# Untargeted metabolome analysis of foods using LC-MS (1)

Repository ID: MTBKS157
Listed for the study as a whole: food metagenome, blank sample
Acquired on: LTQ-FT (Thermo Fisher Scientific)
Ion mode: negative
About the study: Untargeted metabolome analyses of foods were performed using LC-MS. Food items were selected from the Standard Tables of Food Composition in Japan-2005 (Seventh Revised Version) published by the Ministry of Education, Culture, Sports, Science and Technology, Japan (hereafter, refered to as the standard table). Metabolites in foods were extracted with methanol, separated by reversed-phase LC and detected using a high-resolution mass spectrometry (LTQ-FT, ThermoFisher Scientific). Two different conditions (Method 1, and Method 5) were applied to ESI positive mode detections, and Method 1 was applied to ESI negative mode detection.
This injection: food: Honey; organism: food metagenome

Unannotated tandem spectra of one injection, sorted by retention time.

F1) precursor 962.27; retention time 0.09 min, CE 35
435.16, 100

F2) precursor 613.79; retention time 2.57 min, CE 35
472.23, 100

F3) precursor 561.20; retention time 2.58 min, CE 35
492.53, 100

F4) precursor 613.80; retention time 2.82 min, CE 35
288.18, 100

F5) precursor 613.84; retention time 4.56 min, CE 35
353.89, 100

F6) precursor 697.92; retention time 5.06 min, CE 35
517.66, 5 | 563.85, 8 | 581.71, 4 | 607.70, 100 | 608.87, 6 | 623.78, 6 | 651.72, 11 | 653.80, 7 | 654.70, 4 | 674.45, 6

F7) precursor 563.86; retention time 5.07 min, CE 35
456.33, 33 | 473.70, 42 | 487.65, 45 | 489.89, 38 | 490.71, 62 | 495.31, 33 | 517.53, 44 | 519.94, 100 | 533.93, 35 | 541.11, 36

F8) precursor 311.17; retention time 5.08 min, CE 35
165.01, 7 | 181.92, 5 | 183.16, 6 | 264.71, 5 | 266.86, 100 | 267.85, 20 | 282.76, 6 | 292.78, 80 | 293.82, 8 | 310.99, 15

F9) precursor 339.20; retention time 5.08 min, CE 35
190.93, 16 | 192.94, 27 | 248.88, 10 | 277.95, 7 | 281.16, 9 | 293.13, 18 | 294.13, 20 | 294.82, 100 | 295.81, 28 | 320.93, 16

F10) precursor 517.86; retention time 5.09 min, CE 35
174.87, 13 | 446.05, 9 | 469.34, 8 | 472.16, 79 | 473.78, 100 | 487.76, 29 | 489.40, 54 | 499.78, 36 | 507.17, 15

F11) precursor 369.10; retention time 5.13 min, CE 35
323.11, 100

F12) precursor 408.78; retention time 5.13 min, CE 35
334.89, 8 | 364.76, 100

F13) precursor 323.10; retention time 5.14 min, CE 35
100.97, 22 | 112.98, 24 | 142.92, 22 | 161.00, 100 | 178.99, 14 | 203.12, 14 | 221.03, 17 | 233.11, 62 | 278.84, 8 | 305.13, 40

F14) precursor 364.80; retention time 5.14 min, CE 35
320.84, 12 | 334.78, 100 | 352.80, 17

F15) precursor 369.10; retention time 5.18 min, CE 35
323.14, 100

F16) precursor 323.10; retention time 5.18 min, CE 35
100.97, 25 | 112.87, 31 | 142.97, 30 | 160.91, 100 | 179.05, 13 | 203.11, 17 | 221.10, 12 | 233.08, 84 | 235.11, 12 | 305.10, 57

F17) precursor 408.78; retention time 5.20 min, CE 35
304.91, 6 | 334.89, 7 | 346.35, 5 | 362.51, 9 | 363.19, 21 | 364.89, 100 | 391.13, 10

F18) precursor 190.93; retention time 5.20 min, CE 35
146.80, 100

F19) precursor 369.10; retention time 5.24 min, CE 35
323.24, 100

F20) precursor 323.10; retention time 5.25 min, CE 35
100.89, 23 | 112.90, 27 | 118.97, 12 | 142.89, 27 | 161.00, 100 | 178.97, 20 | 203.11, 20 | 221.08, 15 | 233.12, 69 | 305.05, 54

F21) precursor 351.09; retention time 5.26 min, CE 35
260.91, 13 | 262.90, 4 | 275.18, 4 | 305.10, 100 | 306.88, 6 | 323.23, 14

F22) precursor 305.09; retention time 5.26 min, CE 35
112.82, 22 | 124.85, 28 | 126.99, 29 | 143.06, 67 | 160.65, 75 | 190.83, 21 | 215.03, 39 | 258.93, 27 | 260.90, 100 | 287.05, 60

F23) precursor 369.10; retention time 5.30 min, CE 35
323.29, 17 | 324.19, 100

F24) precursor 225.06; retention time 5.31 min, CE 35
178.88, 100 | 181.03, 13 | 207.11, 7

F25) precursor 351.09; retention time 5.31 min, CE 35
260.80, 10 | 305.12, 100 | 323.27, 5

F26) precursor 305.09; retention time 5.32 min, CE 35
124.96, 46 | 142.99, 69 | 161.20, 43 | 230.96, 65 | 233.10, 23 | 239.15, 21 | 245.25, 54 | 261.23, 100 | 275.09, 55 | 287.06, 83

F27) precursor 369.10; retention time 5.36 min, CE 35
323.30, 16 | 324.10, 100

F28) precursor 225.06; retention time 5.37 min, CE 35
161.10, 4 | 179.02, 100 | 180.97, 14

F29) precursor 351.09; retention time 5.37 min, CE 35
260.91, 19 | 262.96, 7 | 305.13, 100 | 306.83, 8 | 323.24, 13

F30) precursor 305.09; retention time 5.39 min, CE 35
124.92, 57 | 127.02, 73 | 143.06, 100 | 161.07, 48 | 179.05, 49 | 215.12, 98 | 230.71, 55 | 259.02, 92 | 260.88, 91 | 287.75, 96
